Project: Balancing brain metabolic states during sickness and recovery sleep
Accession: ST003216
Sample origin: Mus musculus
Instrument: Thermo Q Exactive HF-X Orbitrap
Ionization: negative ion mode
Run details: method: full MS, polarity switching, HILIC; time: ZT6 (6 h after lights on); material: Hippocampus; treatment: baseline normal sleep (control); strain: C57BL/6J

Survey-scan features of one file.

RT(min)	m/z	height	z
3.02	187.0625	1.1e6	-
3.02	160.0628	1.0e6	-
3.02	158.0466	1.0e6	-
3.02	185.0832	9.9e5	-
3.02	184.0626	9.7e5	-
3.02	126.0307	8.9e5	-
3.02	173.0464	8.8e5	-
3.02	216.0888	8.6e5	-
3.02	239.1050	8.6e5	-
3.02	160.0515	8.4e5	-
3.02	212.0941	8.2e5	-
3.02	159.0309	7.7e5	-
3.02	210.0784	7.4e5	-
3.02	156.0566	7.3e5	-
3.02	108.0395	7.1e5	-
3.02	188.0572	7.1e5	-
3.02	204.0889	6.9e5	-
3.02	146.0471	6.8e5	-
3.02	150.0307	6.7e5	-
3.02	227.1048	6.6e5	-
3.02	135.0311	6.6e5	-
3.02	133.0405	6.6e5	-
3.02	229.0842	6.4e5	-
3.02	266.1157	6.3e5	-
3.02	135.0562	6.2e5	-
3.02	228.0889	6.0e5	-
3.02	93.0205	6.0e5	-
3.02	240.1001	6.0e5	-
3.02	191.0573	5.8e5	-
3.02	120.0202	5.8e5	-
3.02	174.0671	5.7e5	-
3.02	211.0736	5.6e5	-
3.02	94.0046	5.6e5	-
3.02	117.0205	5.5e5	-
3.02	164.0465	5.4e5	-
3.02	187.0736	5.3e5	-
3.02	143.0362	5.3e5	-
3.02	147.0309	5.2e5	-
3.02	200.0576	5.2e5	-
3.02	230.1046	5.0e5	-
3.02	178.0621	4.6e5	-
3.02	119.0360	4.4e5	-
3.02	264.1001	4.3e5	-
3.02	169.0516	4.2e5	-
3.02	127.0511	4.1e5	-
3.02	112.0151	3.9e5	-
3.02	140.0464	3.7e5	-
3.02	139.0511	3.7e5	-
3.02	176.0576	3.7e5	-
3.02	218.0682	3.3e5	-
3.02	172.0515	3.2e5	-
3.02	178.0733	3.1e5	-
3.02	149.0831	3.1e5	-
3.04	138.0195	2.8e6	-
3.04	378.2413	1.5e6	1
3.04	917.9812	5.0e5	-
3.06	117.0192	6.1e5	-
3.08	101.0607	4.3e6	-
3.08	89.0308	2.5e6	-
3.08	76.9699	6.6e5	-
3.08	147.0674	3.8e5	-
3.10	121.0293	4.0e6	-
3.10	93.0344	3.7e6	-
3.10	138.0194	3.1e6	-
3.11	187.0417	1.6e6	-
3.11	146.0821	4.3e5	-
3.13	129.0192	2.9e6	-
3.13	429.1908	3.2e5	-
3.15	91.0285	3.3e6	-
3.15	138.0195	2.9e6	-
3.15	75.0087	1.6e6	-
3.19	101.0606	4.6e6	-
3.19	143.1076	3.7e6	-
3.19	219.1066	1.7e6	1
3.19	168.0135	3.4e5	-
3.21	157.1232	4.5e6	-
3.21	309.1124	3.7e5	-
3.23	93.0344	3.9e6	-
3.23	129.0919	2.5e6	-
3.24	82.0410	5.2e5	-
3.28	121.0293	4.0e6	-
3.30	143.1075	2.9e6	-
3.30	128.0351	2.9e6	-
3.30	107.0362	2.5e6	-
3.30	132.0565	1.3e6	-
3.30	121.0518	1.1e6	-
3.30	145.0518	7.8e5	-
3.30	353.1451	7.5e5	1
3.30	134.0358	7.4e5	-
3.30	163.0623	7.3e5	-
3.30	136.0514	5.6e5	-
3.30	131.0361	5.5e5	-
3.30	120.0565	5.5e5	-
3.30	133.0518	5.5e5	-
3.30	148.0515	5.2e5	-
3.30	147.0674	4.9e5	-
3.30	159.0675	4.6e5	-
3.30	157.0511	4.0e5	-
3.32	166.0178	3.1e6	-
3.32	281.0988	4.3e5	-
3.34	157.1232	4.3e6	-
3.36	87.0087	2.1e6	-
3.38	143.1075	3.4e6	-
3.38	219.1065	6.0e5	-
3.39	101.0606	4.1e6	-
3.39	89.0170	3.7e6	-
3.39	290.0629	3.5e5	-
3.41	110.0358	3.5e5	-
3.43	111.0198	3.8e6	-
3.43	107.0361	9.7e5	-
3.43	132.0565	4.8e5	-
3.47	89.0089	1.9e6	-
3.47	273.0761	8.6e5	-
3.49	87.0087	3.0e6	-
3.51	89.0395	2.0e6	-
3.51	236.0046	8.7e5	-
3.53	289.0371	7.0e5	-
3.54	89.0404	2.4e6	-
3.54	179.0559	8.9e5	-
3.54	263.0407	3.7e5	-
3.58	186.0453	4.6e6	1
3.58	89.0290	3.3e6	-
3.58	89.0195	3.2e6	-
3.58	89.0394	2.6e6	-
3.58	96.9695	1.8e6	-
3.58	88.7802	1.5e6	-
3.58	89.2694	1.5e6	-
3.58	71.0138	1.4e6	-
3.58	107.0443	3.3e5	-
3.58	133.0312	3.3e5	-
3.60	87.0088	4.3e6	-
3.60	270.9753	4.2e5	-
3.60	246.9050	4.1e5	-
3.60	189.0460	3.3e5	-
3.62	377.0406	4.8e5	-
3.62	94.0379	3.2e5	-
3.64	160.0614	5.8e5	-
3.66	178.0178	7.9e5	-
3.68	101.0606	4.3e6	-
3.68	138.0195	3.5e6	-
3.68	191.0196	2.7e6	-
3.68	107.0607	5.7e5	-
3.69	215.1287	4.9e5	-
3.71	93.0012	9.7e5	-
3.71	135.0451	4.8e5	-
3.73	87.0452	3.5e6	-
3.73	103.0399	1.6e6	-
3.73	223.1186	5.7e5	-
3.75	143.1076	3.5e6	-
3.75	85.0295	1.1e6	-
3.75	130.0508	4.0e5	-
3.79	121.0294	4.2e6	-
3.79	84.0090	1.2e6	-
3.81	93.0344	4.0e6	-
3.81	83.0250	1.4e6	-
3.81	109.0406	1.4e6	-
3.81	107.0362	8.9e5	-
3.81	91.0300	8.3e5	-
3.81	120.0566	5.6e5	-
3.81	136.0514	4.7e5	-
3.81	134.0362	3.8e5	-
3.81	133.0518	3.8e5	-
3.81	163.0623	3.6e5	-
3.81	110.0358	3.6e5	-
3.81	145.0519	3.6e5	-
3.81	148.0515	3.3e5	-
3.81	125.0243	3.1e5	-
3.81	150.0671	3.0e5	-
3.83	138.0195	3.4e6	-
3.83	103.0400	2.6e6	1
3.83	82.0410	4.8e5	-
3.83	111.0562	3.0e5	-
3.84	129.0192	4.3e6	-
3.86	103.0399	2.4e6	1
3.88	119.0348	4.5e5	-
3.90	239.0437	1.1e6	1
3.90	85.0294	1.0e6	-
3.92	372.9705	4.1e5	-
3.94	101.0607	4.5e6	-
3.94	96.9695	1.6e6	-
3.96	169.0175	1.3e6	1
3.96	85.0294	1.2e6	-
3.96	115.0399	9.7e5	-
3.98	121.0294	4.4e6	-
3.98	143.1076	3.6e6	-
3.98	417.1167	4.5e5	1
4.00	103.0400	8.9e5	-
4.01	109.0406	1.2e6	-
4.01	107.0362	1.2e6	-
4.01	91.0300	8.2e5	-
4.01	132.0566	7.7e5	-
4.01	163.0624	4.2e5	-
4.01	120.0566	4.2e5	-
4.01	148.0515	3.9e5	-
4.01	121.0518	3.8e5	-
4.01	110.0358	3.4e5	-
4.01	105.0457	3.3e5	-
4.01	150.0671	3.0e5	-
4.01	130.0409	3.0e5	-
4.03	138.0195	3.6e6	-
4.03	73.0294	2.4e6	-
4.03	134.0596	4.8e5	-
4.03	540.1757	3.1e5	-
4.05	129.0920	2.6e6	-
4.07	219.1753	3.1e6	-
4.07	135.0441	1.2e6	1
4.07	288.0713	3.7e5	-
4.09	118.0409	3.4e5	-
4.09	133.0519	3.4e5	-
4.11	533.1862	1.4e6	1
4.11	541.1720	1.0e6	1
4.13	128.0352	3.1e6	-
4.13	477.1772	7.7e5	1
4.13	448.0404	6.1e5	1
4.15	121.0294	4.3e6	-
4.15	93.0345	4.1e6	-
4.15	87.0451	3.8e6	-
4.15	143.1076	3.7e6	-
4.15	255.2329	3.3e6	-
4.15	140.9862	8.6e5	-
4.15	152.0022	8.0e5	-
4.15	466.1020	5.7e5	1
4.16	84.0090	1.1e6	-
4.16	134.0503	3.2e5	-
4.18	135.0660	8.6e5	-
4.22	93.0345	3.7e6	-
4.22	109.0406	1.9e6	-
4.22	83.0250	1.7e6	-
4.22	91.0301	1.2e6	-
4.22	132.0566	9.9e5	-
4.22	92.0253	8.4e5	1
4.22	123.0563	7.7e5	-
4.22	145.0519	6.8e5	-
4.22	82.0410	6.6e5	-
4.22	136.0514	6.4e5	-
4.22	163.0625	6.3e5	-
4.22	120.0566	6.1e5	-
4.22	148.0515	5.4e5	-
4.22	124.0515	4.6e5	-
4.22	133.0519	4.6e5	-
4.22	122.0358	4.4e5	-
4.22	111.0563	4.3e5	-
4.22	121.0518	4.3e5	-
4.22	134.0363	4.2e5	-
4.22	130.0409	4.2e5	-
4.22	105.0457	3.9e5	-
4.22	110.0358	3.9e5	-
4.22	150.0671	3.7e5	-
4.22	118.0409	3.6e5	-
4.22	81.0458	3.3e5	-
4.22	147.0674	3.0e5	-
4.24	96.9695	1.6e6	-
4.26	112.0515	2.0e6	1
4.26	135.9449	9.8e5	-
4.30	294.9932	6.9e5	-
4.30	116.0352	5.3e5	-
4.31	135.0661	4.3e6	-
4.31	138.0195	3.6e6	-
4.35	112.0515	2.9e6	-
4.35	285.0744	1.1e6	1
4.37	85.0294	1.5e6	-
4.37	109.0406	1.2e6	-
4.37	83.0251	1.1e6	-
4.37	315.0850	9.4e5	1
4.37	132.0566	4.8e5	-
4.37	145.0519	4.8e5	-
4.37	136.0515	4.7e5	-
4.37	148.0515	3.4e5	-
4.39	101.0607	4.5e6	-
4.45	129.0920	2.7e6	-
4.47	72.9930	3.5e5	-
4.48	239.0399	1.3e6	1
4.50	73.0294	2.2e6	-
4.50	155.0097	8.4e5	-
4.50	335.0790	7.3e5	1
4.50	135.0620	7.2e5	-
4.50	135.0787	6.2e5	-
4.50	238.0435	3.6e5	-
4.50	244.9080	3.0e5	-
4.52	96.9695	1.7e6	-
4.52	94.9902	3.7e5	-
4.52	383.0991	3.1e5	-
4.54	192.0230	7.1e5	-
4.56	219.1753	3.4e6	-
4.58	135.0633	1.6e6	-
4.58	71.0138	1.2e6	-
4.58	423.1849	8.3e5	1
4.58	123.0215	5.8e5	-
4.58	79.9572	3.2e5	-
4.60	278.1291	2.2e6	1
4.60	135.0537	1.4e6	1
4.60	103.0400	1.1e6	-
4.60	171.0428	6.5e5	-
4.60	354.1398	4.3e5	-
4.61	255.2329	3.6e6	-
4.61	85.0295	2.9e6	1
4.61	129.0920	2.8e6	-
4.61	179.0560	1.3e6	-
4.61	181.0716	7.1e5	-
4.61	177.0223	5.7e5	-
4.61	422.1886	4.6e5	-
4.61	135.0374	2.9e5	-
4.63	69.0345	2.3e6	1
4.63	166.9935	1.3e6	-
4.63	83.0250	1.1e6	-
4.63	253.1292	1.1e6	1
4.63	109.0406	1.1e6	-
4.63	265.1478	1.1e6	-
4.63	115.0399	1.0e6	-
4.63	161.0625	6.1e5	-
4.63	271.1397	5.0e5	-
4.63	264.1087	4.8e5	1
4.63	145.0518	4.1e5	-
4.63	148.0515	3.0e5	-
4.65	85.0294	3.3e6	1
4.65	126.9870	2.9e6	-
4.65	134.0491	1.4e6	-
4.65	123.0215	5.7e5	-
4.65	195.0872	4.9e5	-
4.65	405.1241	4.7e5	-
4.65	126.9955	4.6e5	-
4.65	163.0624	3.1e5	-
4.67	91.0400	3.0e6	-
4.67	125.9906	5.9e5	-
4.67	147.0297	3.6e5	-
4.69	96.9772	3.4e5	-
4.69	135.0722	3.1e5	-
4.71	138.0195	3.7e6	-
4.71	129.0385	1.1e6	-
4.71	79.9573	7.3e5	-
4.71	135.0525	6.8e5	-
4.71	299.0076	3.1e5	-
4.73	135.0697	1.0e6	-
4.73	106.9807	5.4e5	-
4.73	135.0700	5.0e5	-
4.73	317.0180	3.9e5	-
4.73	189.0879	3.0e5	-
4.75	143.1076	3.6e6	-
4.75	372.1046	8.3e5	1
4.75	387.1216	7.7e5	1
4.76	369.0607	3.8e6	1
4.76	171.1389	1.9e6	-
4.76	110.0246	7.5e5	1
4.76	336.0790	6.2e5	1
4.76	144.0301	5.4e5	-
4.76	135.0547	4.8e5	-
4.76	96.9773	4.5e5	-
4.76	315.0027	3.8e5	-
4.76	124.9941	3.8e5	-
4.78	152.0352	8.0e5	-
4.78	124.9805	3.8e5	-
4.80	85.0294	1.9e6	-
4.80	163.0624	4.4e5	-
4.80	120.0566	4.3e5	-
4.80	82.0298	3.3e5	-
4.80	122.0359	3.2e5	-
4.80	147.0675	3.0e5	-
4.82	136.0694	4.0e6	-
4.82	110.0246	9.6e5	-
4.82	132.0566	7.2e5	-
4.82	91.0301	6.4e5	-
4.82	133.0519	3.5e5	-
4.82	110.0358	3.4e5	-
4.82	130.0409	3.3e5	-
4.82	121.0518	3.0e5	-
4.86	435.0890	3.3e5	-
4.88	89.0244	3.1e6	-
4.88	112.9855	9.7e5	-
4.88	495.1175	5.3e5	1
4.88	487.1317	3.8e5	1
4.88	200.0563	3.3e5	-
4.90	135.0312	1.9e6	-
4.90	119.0348	5.2e5	-
4.91	454.1500	7.2e5	1
4.91	245.0777	5.1e5	-
4.91	96.9773	3.6e5	-
4.95	107.0362	3.3e6	-
4.95	132.0566	1.6e6	-
4.95	163.0624	8.4e5	-
4.95	121.0518	7.7e5	-
4.95	145.0519	7.0e5	-
4.95	131.0362	6.8e5	-
4.95	148.0515	6.6e5	-
4.95	133.0519	6.0e5	-
4.95	134.0359	5.9e5	-
4.95	136.0514	5.5e5	-
4.95	122.0359	4.5e5	-
4.95	120.0566	4.1e5	-
4.95	157.0520	4.0e5	-
4.95	147.0675	4.0e5	-
4.95	150.0671	4.0e5	-
4.95	175.0624	3.9e5	-
4.95	177.0781	3.6e5	-
4.95	108.0203	3.3e5	-
4.95	173.0829	3.2e5	-
4.97	143.1076	3.6e6	-
4.97	109.0406	1.3e6	-
4.97	151.0399	6.6e5	-
4.97	82.0410	6.1e5	-
4.97	105.0457	3.5e5	-
